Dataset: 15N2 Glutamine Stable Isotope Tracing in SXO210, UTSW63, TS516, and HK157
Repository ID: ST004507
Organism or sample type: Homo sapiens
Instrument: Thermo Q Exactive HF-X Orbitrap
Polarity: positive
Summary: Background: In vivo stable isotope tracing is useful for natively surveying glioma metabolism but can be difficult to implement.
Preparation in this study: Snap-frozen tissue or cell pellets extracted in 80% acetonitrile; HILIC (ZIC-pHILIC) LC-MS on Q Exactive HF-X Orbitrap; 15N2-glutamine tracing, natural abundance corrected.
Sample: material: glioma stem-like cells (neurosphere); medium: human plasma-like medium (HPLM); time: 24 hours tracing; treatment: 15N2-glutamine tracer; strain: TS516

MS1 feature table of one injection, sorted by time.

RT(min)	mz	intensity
2.16	212.175	3.5e4
2.16	92.057	3.4e4
2.16	246.242	3.4e4
2.16	679.508	3.3e4
2.16	206.066	3.2e4
2.18	74.097	9.6e4
2.18	229.198	6.0e4
2.18	211.168	5.1e4
2.18	204.051	3.9e4
2.18	828.511	3.6e4
2.18	181.993	3.3e4
2.18	123.106	3.2e4
2.20	369.121	5.1e4
2.20	138.066	4.8e4
2.20	708.542	4.3e4
2.20	172.133	3.6e4
2.20	136.112	3.4e4
2.20	238.092	3.3e4
2.20	76.076	3.1e4
2.20	258.278	3.1e4
2.22	209.012	1.0e5
2.22	256.263	4.7e4
2.22	768.585	4.6e4
2.22	75.054	3.8e4
2.22	184.144	3.6e4
2.22	340.291	2.6e4
2.24	419.268	8.2e4
2.24	127.050	7.1e4
2.24	601.517	6.2e4
2.24	172.116	5.4e4
2.24	132.076	4.6e4
2.24	110.060	4.4e4
2.24	93.070	4.4e4
2.24	216.159	3.3e4
2.24	524.296	3.3e4
2.24	706.591	2.9e4
2.26	98.060	3.7e4
2.26	763.593	3.7e4
2.28	680.439	4.1e4
2.28	816.572	3.8e4
